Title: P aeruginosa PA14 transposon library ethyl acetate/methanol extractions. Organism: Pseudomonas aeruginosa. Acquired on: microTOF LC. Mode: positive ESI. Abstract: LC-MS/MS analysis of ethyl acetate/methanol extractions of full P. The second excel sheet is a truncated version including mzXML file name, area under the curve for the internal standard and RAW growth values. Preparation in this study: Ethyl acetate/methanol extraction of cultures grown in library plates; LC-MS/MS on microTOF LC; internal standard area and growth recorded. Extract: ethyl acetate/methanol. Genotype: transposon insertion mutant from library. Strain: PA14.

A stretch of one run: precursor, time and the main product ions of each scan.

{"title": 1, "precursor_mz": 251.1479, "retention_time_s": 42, "moz": [70.0587,110.0721,125.0723,166.0570,167.1151,188.9834,194.1265,195.1122,216.9425,234.9475], "ab": [62,103,115,111,264,86,103,1000,80,89]}

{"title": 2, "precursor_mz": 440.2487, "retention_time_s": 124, "moz": [167.0825,183.1438,184.1083,195.0746,196.0663,211.1483,212.1017,213.0924,286.1620,327.1662], "ab": [227,257,349,219,232,154,1000,386,157,484]}

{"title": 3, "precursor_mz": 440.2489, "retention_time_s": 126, "moz": [116.0704,171.0735,196.0651,211.1459,212.1018,213.0966,229.1587,230.1200,310.1440,327.1654], "ab": [168,188,166,164,1000,172,135,160,246,273]}

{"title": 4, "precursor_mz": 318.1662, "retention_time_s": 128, "moz": [84.0791,120.0808,147.1118,153.1015,181.0997,218.1107,227.1205,244.1620,300.1704,301.1750], "ab": [226,564,215,314,237,197,428,207,1000,199]}

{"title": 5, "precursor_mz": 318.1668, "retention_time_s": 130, "moz": [84.0803,120.0796,129.1019,130.0840,147.1104,217.1350,227.1229,244.1662,300.1685,301.1643], "ab": [132,247,199,156,139,107,507,408,1000,247]}

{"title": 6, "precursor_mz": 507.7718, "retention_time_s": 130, "moz": [155.0927,191.0816,217.1181,266.1253,314.1713,345.1645,346.1583,363.1716,474.2083,491.2322], "ab": [387,457,1000,427,814,286,407,383,375,299]}

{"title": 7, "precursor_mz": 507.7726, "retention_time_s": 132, "moz": [110.0719,155.0930,208.1075,217.1179,266.1266,314.1688,345.1620,346.1552,363.1770,474.2095], "ab": [266,263,182,1000,467,522,313,253,441,307]}

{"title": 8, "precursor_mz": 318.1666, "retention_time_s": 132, "moz": [84.0847,120.0784,125.0737,147.1122,227.1180,244.1632,255.1202,256.1133,300.1676,301.1714], "ab": [130,142,133,187,521,198,242,156,1000,142]}

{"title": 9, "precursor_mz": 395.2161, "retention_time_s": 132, "moz": [110.0731,155.0933,208.1083,217.1221,218.1199,221.1048,249.1010,266.1232,267.1215,393.2079], "ab": [422,385,163,166,235,203,160,1000,292,193]}

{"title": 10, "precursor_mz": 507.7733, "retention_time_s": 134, "moz": [110.0720,155.0947,217.1190,237.1184,266.1273,314.1711,346.1501,363.1784,473.2253,474.2109], "ab": [210,166,1000,245,344,578,197,301,200,250]}

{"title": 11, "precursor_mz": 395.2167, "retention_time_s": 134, "moz": [110.0740,155.0898,181.0940,183.1481,221.1043,229.1500,245.1120,249.1015,266.1282,363.1798], "ab": [1000,485,311,241,215,348,226,582,489,244]}

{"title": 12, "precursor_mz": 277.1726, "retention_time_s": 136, "moz": [70.0654,84.0433,86.0968,147.0760,169.1342,183.1483,194.1199,197.1316,211.1439,244.1286], "ab": [297,333,315,333,471,887,204,220,1000,216]}

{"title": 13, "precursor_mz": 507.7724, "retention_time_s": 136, "moz": [70.0644,191.0813,217.1179,218.1254,266.1265,272.1375,314.1696,345.1687,346.1503,363.1823], "ab": [292,304,828,214,319,244,1000,212,209,354]}

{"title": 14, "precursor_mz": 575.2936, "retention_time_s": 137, "moz": [120.0820,217.1290,226.1233,244.1293,245.1263,331.1583,332.1704,428.2124,447.2552,530.3022], "ab": [182,557,263,328,553,261,191,1000,288,182]}

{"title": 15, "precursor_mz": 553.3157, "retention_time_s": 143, "moz": [141.1007,211.1451,212.1087,229.1553,230.1166,244.1304,245.1120,263.1381,267.1252,326.1837], "ab": [147,507,169,1000,729,641,276,169,209,150]}

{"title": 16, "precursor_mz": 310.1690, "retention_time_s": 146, "moz": [70.0639,104.0580,120.0795,130.0889,147.1124,217.1349,226.1576,227.1410,244.1667,300.1734], "ab": [438,150,353,145,461,579,201,158,1000,238]}

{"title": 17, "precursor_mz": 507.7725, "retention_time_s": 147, "moz": [181.0969,217.1209,235.1163,255.1095,314.1680,319.6745,345.1708,363.1771,474.2127,491.2311], "ab": [462,1000,404,350,571,317,612,483,371,333]}

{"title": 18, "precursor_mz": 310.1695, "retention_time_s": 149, "moz": [70.0670,84.0822,104.0533,120.0815,130.0871,147.1123,217.1339,226.1525,244.1681,245.1613], "ab": [297,268,187,411,458,308,549,316,1000,150]}

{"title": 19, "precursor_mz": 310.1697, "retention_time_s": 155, "moz": [70.0662,84.0812,104.0520,120.0806,130.0850,147.1130,217.1370,226.1568,244.1669,245.1733], "ab": [457,176,249,351,199,372,347,189,1000,159]}

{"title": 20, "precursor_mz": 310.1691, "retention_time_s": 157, "moz": [70.0641,84.0805,104.0542,120.0798,130.0869,147.1132,217.1340,226.1541,244.1663,300.1647], "ab": [529,179,166,232,268,482,389,537,1000,292]}

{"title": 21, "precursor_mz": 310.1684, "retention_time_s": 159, "moz": [84.0802,86.0940,120.0816,129.1031,130.0863,147.1140,190.1333,217.1381,227.1358,244.1689], "ab": [180,136,223,146,362,517,133,142,127,1000]}

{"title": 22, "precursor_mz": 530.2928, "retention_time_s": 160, "moz": [120.0800,127.0844,155.0806,217.1355,226.1474,229.1540,230.1539,286.1702,302.1579,383.2245], "ab": [148,121,299,86,114,1000,195,194,125,144]}

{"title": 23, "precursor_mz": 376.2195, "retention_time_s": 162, "moz": [103.0545,116.0719,117.0697,120.0805,149.0723,217.1302,229.1529,230.1598,245.1391,281.1378], "ab": [136,127,101,413,98,159,1000,257,182,107]}

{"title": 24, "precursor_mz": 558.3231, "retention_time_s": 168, "moz": [112.0828,171.1472,195.1169,227.1360,263.1372,264.1490,360.1921,361.1893,379.6938,412.0910], "ab": [73,100,108,79,907,212,1000,203,75,75]}

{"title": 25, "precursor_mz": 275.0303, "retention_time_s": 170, "moz": [118.9951,122.0036,123.0125,134.0611,137.0084,158.0575,215.0625,219.0536,247.0410,275.0299], "ab": [70,73,75,77,77,73,65,70,82,1000]}

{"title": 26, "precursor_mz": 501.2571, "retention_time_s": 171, "moz": [70.0642,155.0807,183.1508,213.0891,217.1354,229.1019,230.1142,233.1267,261.1306,337.2233], "ab": [288,310,305,257,281,331,1000,253,225,286]}

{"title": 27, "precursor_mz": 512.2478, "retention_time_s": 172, "moz": [120.0820,136.0750,183.1498,217.1316,218.1297,230.1147,261.1160,308.6636,317.1612,373.2255], "ab": [171,572,211,1000,181,391,184,319,158,155]}

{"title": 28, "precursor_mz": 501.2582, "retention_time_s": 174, "moz": [70.0644,155.0800,183.1515,213.0858,217.1360,230.1138,231.1128,233.1287,337.2201,399.2018], "ab": [111,188,227,348,161,1000,123,129,261,193]}

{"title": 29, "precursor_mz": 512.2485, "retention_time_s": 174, "moz": [70.0650,120.0818,136.0746,217.1309,233.1304,272.1160,359.2050,383.7028,387.2015,503.2535], "ab": [146,191,1000,379,302,201,328,143,169,140]}

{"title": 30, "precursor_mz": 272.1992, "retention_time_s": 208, "moz": [159.0755,160.0748,172.0786,184.0772,185.0823,185.9029,191.0482,198.0896,270.1818,272.2007], "ab": [151,118,127,311,208,115,100,160,465,1000]}

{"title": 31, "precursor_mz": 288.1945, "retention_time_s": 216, "moz": [159.0665,175.0578,184.0733,186.0941,188.0732,202.0747,270.1838,271.1872,286.1787,288.1942], "ab": [549,149,194,247,175,127,355,141,215,1000]}

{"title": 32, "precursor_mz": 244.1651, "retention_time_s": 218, "moz": [131.0718,146.0587,159.0690,172.0745,175.0635,186.0837,187.0684,188.0994,242.1596,244.1681], "ab": [68,143,844,178,151,87,77,83,100,1000]}

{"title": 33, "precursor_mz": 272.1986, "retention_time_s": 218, "moz": [159.0683,168.0870,175.0632,184.0757,185.0792,186.0748,229.1476,256.1337,270.1826,272.1974], "ab": [266,57,62,391,193,71,97,60,466,1000]}

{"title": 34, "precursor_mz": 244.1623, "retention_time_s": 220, "moz": [119.0504,146.0570,159.0668,161.0683,172.0782,173.0870,175.0591,184.0786,197.1041,242.1544], "ab": [138,321,1000,107,359,141,193,193,103,193]}

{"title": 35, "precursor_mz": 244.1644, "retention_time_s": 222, "moz": [146.0570,159.0677,160.0674,172.0750,173.0813,175.0632,184.0762,186.0585,242.1529,244.1666], "ab": [127,559,217,262,83,122,185,67,256,1000]}

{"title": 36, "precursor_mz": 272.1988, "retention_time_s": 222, "moz": [130.0591,159.0680,160.0722,172.0726,175.0636,184.0747,185.0821,198.0876,270.1854,272.2007], "ab": [60,400,111,177,81,344,177,103,353,1000]}

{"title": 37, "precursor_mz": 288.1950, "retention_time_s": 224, "moz": [159.0680,172.0738,175.0608,186.0628,188.0696,198.0865,270.1862,271.1880,286.1830,288.1914], "ab": [370,238,504,213,177,137,605,185,423,1000]}

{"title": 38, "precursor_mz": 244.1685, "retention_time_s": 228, "moz": [145.0502,159.0681,160.0724,172.0751,175.0605,184.0767,185.0828,186.0567,242.1508,244.1702], "ab": [69,436,84,242,120,139,94,85,83,1000]}

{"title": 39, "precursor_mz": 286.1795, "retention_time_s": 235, "moz": [159.0709,162.0541,172.0748,175.0610,184.0737,198.0905,200.0721,270.1825,284.1915,286.1788], "ab": [387,213,234,275,422,449,166,146,131,1000]}

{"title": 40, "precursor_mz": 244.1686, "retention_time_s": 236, "moz": [159.0676,160.0716,168.0785,172.0753,175.0583,184.0753,185.0826,186.0830,242.1536,244.1686], "ab": [562,94,70,256,62,332,186,49,340,1000]}

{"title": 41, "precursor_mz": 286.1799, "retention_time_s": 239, "moz": [158.0622,159.0691,172.0735,175.0622,184.0726,186.0863,188.0718,198.0911,200.1000,286.1785], "ab": [133,654,235,687,412,199,232,600,182,1000]}

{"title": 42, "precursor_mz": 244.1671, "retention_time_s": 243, "moz": [126.0778,146.0572,159.0701,165.0072,172.0749,180.0742,185.0694,186.0529,196.0760,244.1668], "ab": [68,71,480,84,341,84,81,312,105,1000]}

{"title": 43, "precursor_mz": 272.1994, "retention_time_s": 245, "moz": [159.0688,160.0726,172.0756,175.0611,184.0751,185.0807,186.0911,198.0914,270.1856,272.2010], "ab": [416,62,209,76,216,104,96,47,544,1000]}

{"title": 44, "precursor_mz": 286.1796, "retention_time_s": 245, "moz": [159.0694,162.0547,172.0769,175.0599,184.0737,186.0881,188.0707,198.0951,240.1421,286.1796], "ab": [808,375,203,430,305,291,176,355,166,1000]}

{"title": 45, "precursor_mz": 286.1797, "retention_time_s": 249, "moz": [159.0682,162.0519,172.0727,175.0626,184.0744,186.0814,188.0715,198.0907,270.1846,286.1803], "ab": [583,234,283,625,424,170,227,401,178,1000]}

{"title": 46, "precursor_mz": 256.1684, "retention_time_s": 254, "moz": [146.0597,147.0685,159.0682,172.0763,174.0510,175.0633,184.0762,186.0566,188.0736,256.1699], "ab": [148,129,417,111,133,1000,370,801,150,223]}

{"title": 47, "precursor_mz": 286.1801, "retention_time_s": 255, "moz": [158.0593,159.0670,162.0562,172.0750,175.0638,184.0766,185.0805,198.0919,199.0981,286.1803], "ab": [173,492,345,301,214,488,225,446,170,1000]}

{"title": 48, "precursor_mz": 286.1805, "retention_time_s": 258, "moz": [159.0667,162.0535,172.0761,175.0616,176.0709,183.0656,184.0761,186.0651,198.0898,286.1797], "ab": [384,119,167,213,97,135,418,107,363,1000]}

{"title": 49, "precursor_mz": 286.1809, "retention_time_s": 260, "moz": [158.0591,159.0665,162.0559,172.0757,175.0614,183.0682,184.0745,198.0906,199.0932,286.1801], "ab": [123,390,169,126,266,124,310,389,111,1000]}

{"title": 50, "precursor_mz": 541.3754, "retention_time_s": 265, "moz": [159.0679,185.0889,270.1840,271.1852,272.1991,273.2025,274.1766,286.1859,287.1862,391.1795], "ab": [49,46,1000,158,748,198,77,28,25,28]}

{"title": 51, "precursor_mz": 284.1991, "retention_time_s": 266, "moz": [158.0590,159.0675,160.0762,162.0546,172.0775,175.0630,183.0692,184.0739,186.0586,198.0913], "ab": [225,717,205,302,210,467,207,708,287,1000]}

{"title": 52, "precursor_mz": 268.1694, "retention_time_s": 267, "moz": [159.0675,168.0793,170.0598,172.0770,173.0808,184.0762,185.0826,186.0915,198.0921,199.0993], "ab": [440,93,24,226,30,1000,409,153,104,25]}

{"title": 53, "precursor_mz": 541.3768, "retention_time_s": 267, "moz": [177.0846,186.0941,233.9292,270.1859,271.1865,272.2008,273.2031,274.1617,342.2129,451.4974], "ab": [28,24,21,1000,128,736,103,23,24,21]}

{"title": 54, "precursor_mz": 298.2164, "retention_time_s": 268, "moz": [146.0575,159.0680,160.0749,172.0783,173.0853,184.0764,198.0983,210.0863,296.2011,298.2184], "ab": [82,441,66,424,94,164,73,86,87,1000]}

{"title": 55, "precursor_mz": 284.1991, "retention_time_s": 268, "moz": [158.0609,159.0678,172.0751,175.0631,183.0708,184.0768,185.0830,186.0588,198.0917,240.1388], "ab": [226,634,271,489,258,677,233,415,1000,190]}

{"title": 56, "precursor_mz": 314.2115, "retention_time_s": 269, "moz": [159.0638,162.0478,172.0773,184.0754,185.0872,187.0609,198.0832,200.0776,298.2230,314.2102], "ab": [132,110,251,166,208,104,138,104,121,1000]}

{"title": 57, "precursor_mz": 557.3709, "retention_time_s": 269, "moz": [233.0239,240.1134,270.1858,271.1903,272.2030,273.1999,286.1787,287.1816,288.1938,289.2038], "ab": [55,44,1000,182,812,111,330,90,580,78]}

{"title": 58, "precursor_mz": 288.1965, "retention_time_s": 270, "moz": [158.0602,159.0697,162.0551,172.0767,175.0634,184.0754,186.0883,198.0923,286.1814,288.1972], "ab": [73,459,130,116,133,144,121,156,278,1000]}

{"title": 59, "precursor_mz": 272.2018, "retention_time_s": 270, "moz": [159.0689,160.0724,168.0827,172.0768,175.0643,184.0765,185.0834,186.0898,270.1873,272.2024], "ab": [349,49,33,179,69,251,118,48,445,1000]}

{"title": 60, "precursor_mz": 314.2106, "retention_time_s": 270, "moz": [158.0589,159.0688,160.0733,162.0545,172.0770,184.0773,185.0878,238.1180,296.2018,314.2114], "ab": [139,304,139,151,151,292,124,168,153,1000]}

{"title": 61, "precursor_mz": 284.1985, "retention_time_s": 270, "moz": [158.0588,159.0688,162.0561,172.0766,175.0638,183.0686,184.0763,186.0579,198.0912,240.1393], "ab": [221,523,184,180,208,177,804,202,1000,146]}

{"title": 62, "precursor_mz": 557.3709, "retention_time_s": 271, "moz": [270.1861,271.1906,272.2024,273.2084,284.1983,286.1805,287.1866,288.1976,289.2021,327.8872], "ab": [1000,144,528,139,53,563,119,349,113,41]}

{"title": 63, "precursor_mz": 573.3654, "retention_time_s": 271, "moz": [159.0688,270.2017,273.2180,284.1935,286.1808,287.1831,288.1960,289.2005,298.2099,323.3554], "ab": [35,47,33,54,1000,218,733,168,40,36]}

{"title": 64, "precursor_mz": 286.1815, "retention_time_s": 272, "moz": [158.0600,159.0693,162.0556,172.0768,175.0636,183.0694,184.0767,186.0822,198.0925,286.1827], "ab": [196,874,214,276,301,140,448,165,505,1000]}

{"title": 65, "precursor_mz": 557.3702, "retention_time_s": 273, "moz": [270.1859,271.1902,272.2036,273.2066,284.2041,285.2094,286.1848,287.1899,288.1956,289.2004], "ab": [1000,240,593,123,54,43,650,49,299,103]}

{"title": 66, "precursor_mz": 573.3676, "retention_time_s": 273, "moz": [162.0575,261.1581,272.2161,273.2120,284.2010,285.2042,286.1808,287.1750,288.1948,289.2017], "ab": [41,40,47,35,107,74,1000,185,692,88]}

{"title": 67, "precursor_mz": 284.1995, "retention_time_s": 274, "moz": [158.0592,159.0679,172.0762,175.0629,183.0671,184.0766,185.0824,186.0592,198.0926,284.2007], "ab": [207,598,374,206,272,621,250,322,1000,621]}

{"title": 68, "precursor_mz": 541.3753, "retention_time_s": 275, "moz": [185.0873,186.0882,270.1872,271.1902,272.2015,273.2055], "ab": [27,12,1000,213,875,121]}

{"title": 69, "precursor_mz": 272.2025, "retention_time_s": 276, "moz": [159.0685,160.0722,168.0800,172.0761,173.0803,184.0762,185.0825,186.0883,270.1865,272.2026], "ab": [393,44,15,180,48,135,57,41,196,1000]}

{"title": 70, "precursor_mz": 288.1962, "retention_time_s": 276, "moz": [159.0675,162.0540,172.0744,175.0623,184.0748,186.0818,188.0703,198.0910,286.1800,288.1956], "ab": [245,48,78,154,88,52,62,119,186,1000]}

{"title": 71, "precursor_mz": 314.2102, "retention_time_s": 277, "moz": [159.0664,160.0705,172.0744,174.0562,175.0578,176.0654,184.0728,188.0695,198.1002,314.2121], "ab": [340,145,302,132,166,166,272,191,235,1000]}

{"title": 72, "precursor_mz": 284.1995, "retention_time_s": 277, "moz": [146.0624,159.0669,162.0563,175.0623,183.0699,184.0751,185.0839,186.0557,198.0911,284.2013], "ab": [263,371,238,432,241,975,196,644,1000,253]}

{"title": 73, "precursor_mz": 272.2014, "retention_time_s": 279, "moz": [146.0577,159.0676,160.0708,172.0774,173.0791,184.0753,185.0818,186.0786,270.1831,272.2012], "ab": [23,283,37,128,64,137,56,26,192,1000]}

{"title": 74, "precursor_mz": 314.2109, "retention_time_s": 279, "moz": [159.0667,162.0547,172.0741,173.0790,175.0610,184.0748,185.0786,196.0738,200.1101,314.2114], "ab": [468,168,347,206,251,420,234,241,187,1000]}

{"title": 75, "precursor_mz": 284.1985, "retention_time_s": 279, "moz": [146.0604,159.0689,172.0760,174.0540,175.0614,184.0745,186.0555,188.0698,198.0900,284.1992], "ab": [336,442,231,302,1000,353,836,245,348,278]}

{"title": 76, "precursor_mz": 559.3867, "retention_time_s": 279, "moz": [159.0652,270.1839,271.1884,272.1972,273.2002,274.1982,288.1979,289.1984,298.2202,299.2134], "ab": [178,396,159,1000,187,96,995,283,122,91]}

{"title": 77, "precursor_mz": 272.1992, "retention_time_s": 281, "moz": [159.0670,160.0691,172.0758,173.0820,175.0631,184.0749,185.0819,186.0680,270.1867,272.2004], "ab": [312,84,127,61,91,126,82,86,315,1000]}

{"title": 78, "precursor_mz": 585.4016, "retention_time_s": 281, "moz": [172.0684,288.1971,289.1920,290.2368,296.2032,298.2157,299.2196,300.2002,301.2042,314.2048], "ab": [83,594,234,67,135,1000,152,202,78,119]}

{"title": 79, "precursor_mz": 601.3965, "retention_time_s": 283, "moz": [159.0687,184.0778,223.1383,288.1988,289.1997,312.1967,313.3361,314.2113,315.2112,316.2199], "ab": [79,58,61,471,95,207,65,1000,215,70]}

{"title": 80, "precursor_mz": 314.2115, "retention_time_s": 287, "moz": [158.0578,159.0693,160.0728,172.0744,174.0561,175.0612,184.0752,188.0721,198.0895,314.2118], "ab": [173,489,139,450,101,152,252,110,146,1000]}

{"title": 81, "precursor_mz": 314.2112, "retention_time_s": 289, "moz": [158.0604,159.0670,160.0717,162.0556,172.0771,175.0629,184.0759,188.0708,198.0925,314.2116], "ab": [123,511,129,160,290,320,314,123,119,1000]}

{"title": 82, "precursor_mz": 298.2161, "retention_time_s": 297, "moz": [159.0687,168.0835,172.0766,173.0804,184.0764,185.0832,186.0879,198.0923,296.1998,298.2171], "ab": [246,58,254,81,325,199,48,93,58,1000]}

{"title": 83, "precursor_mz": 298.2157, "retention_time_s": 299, "moz": [159.0690,168.0808,172.0755,173.0841,184.0752,185.0825,186.0874,198.0905,296.1946,298.2174], "ab": [271,51,203,36,335,236,88,75,74,1000]}

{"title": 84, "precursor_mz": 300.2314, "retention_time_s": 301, "moz": [159.0685,160.0726,168.0835,172.0765,173.0826,184.0767,185.0829,186.0898,298.2172,300.2339], "ab": [365,44,40,245,68,275,174,52,586,1000]}

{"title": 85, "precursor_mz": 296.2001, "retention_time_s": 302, "moz": [159.0688,168.0832,172.0764,183.0720,184.0754,185.0854,186.0902,198.0908,199.0967,296.2004], "ab": [574,130,405,93,1000,625,109,153,90,134]}

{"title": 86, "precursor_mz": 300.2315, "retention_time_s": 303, "moz": [159.0687,160.0730,168.0805,172.0763,173.0829,184.0767,185.0833,186.0907,298.2180,300.2339], "ab": [294,46,30,176,38,180,97,54,463,1000]}

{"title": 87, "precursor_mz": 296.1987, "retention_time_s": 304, "moz": [159.0680,168.0807,172.0762,173.0848,184.0766,185.0829,186.0894,198.0920,211.0971,296.2029], "ab": [432,158,421,85,1000,401,188,196,122,173]}

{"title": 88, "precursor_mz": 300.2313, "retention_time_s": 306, "moz": [159.0679,160.0720,162.0569,172.0769,173.0841,184.0760,185.0838,198.0909,298.2173,300.2328], "ab": [230,32,26,154,25,151,97,33,390,1000]}

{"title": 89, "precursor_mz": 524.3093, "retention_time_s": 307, "moz": [153.1350,169.0523,171.1388,211.1300,229.1450,305.1312,331.1406,357.1885,381.2619,382.2605], "ab": [106,77,135,733,102,102,83,492,1000,81]}

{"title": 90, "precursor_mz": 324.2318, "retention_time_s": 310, "moz": [159.0665,160.0740,172.0749,173.0808,184.0767,185.0813,186.0916,198.0906,199.0979,324.2318], "ab": [268,218,571,102,420,206,130,488,186,1000]}

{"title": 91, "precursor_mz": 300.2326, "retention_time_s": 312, "moz": [159.0684,160.0716,168.0817,172.0764,173.0824,184.0766,185.0838,186.0908,298.2183,300.2339], "ab": [345,54,43,225,50,223,113,66,483,1000]}

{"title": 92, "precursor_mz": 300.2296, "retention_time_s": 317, "moz": [128.0542,159.0710,160.0755,172.0770,175.0639,184.0725,185.0828,188.0652,298.2263,300.2321], "ab": [86,392,165,136,191,191,136,134,172,1000]}

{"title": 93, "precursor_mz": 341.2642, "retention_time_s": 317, "moz": [71.0494,130.0673,159.0646,172.0754,184.0744,185.0808,186.0927,196.0740,198.0904,214.0846], "ab": [222,191,889,1000,556,210,370,191,185,327]}

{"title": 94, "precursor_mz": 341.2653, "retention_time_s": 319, "moz": [132.0445,159.0697,160.0716,162.0540,172.0764,184.0757,186.0823,198.0918,212.1074,324.2269], "ab": [141,1000,146,148,296,296,198,301,151,242]}

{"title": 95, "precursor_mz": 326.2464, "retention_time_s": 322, "moz": [159.0682,160.0757,172.0753,173.0831,184.0763,185.0828,198.0930,199.0960,324.2327,326.2480], "ab": [152,71,397,77,126,54,178,60,294,1000]}

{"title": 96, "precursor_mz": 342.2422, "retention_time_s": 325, "moz": [159.0694,160.0763,172.0791,183.0673,184.0753,188.0667,244.1391,324.2290,340.2278,342.2446], "ab": [444,97,182,86,150,149,100,105,104,1000]}

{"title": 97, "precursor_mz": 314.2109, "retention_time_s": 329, "moz": [129.0514,147.0686,172.0768,173.0791,175.0638,185.0947,186.0562,188.0701,247.1459,312.2262], "ab": [121,96,155,146,1000,115,239,214,112,345]}

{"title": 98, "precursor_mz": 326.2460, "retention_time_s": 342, "moz": [146.0297,159.0690,168.0755,172.0764,184.0704,185.0816,190.0300,195.0155,198.0896,326.2448], "ab": [246,297,99,246,227,283,241,85,94,1000]}

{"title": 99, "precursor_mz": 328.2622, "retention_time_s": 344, "moz": [159.0712,172.0783,176.0688,178.0319,184.0742,185.0774,189.0453,273.1273,326.2501,328.2629], "ab": [137,108,58,58,264,53,99,63,667,1000]}

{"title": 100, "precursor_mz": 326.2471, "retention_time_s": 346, "moz": [146.0297,159.0665,166.0410,172.0457,180.0279,184.0749,185.0845,198.0901,208.0445,326.2496], "ab": [111,150,70,205,72,717,233,118,83,1000]}
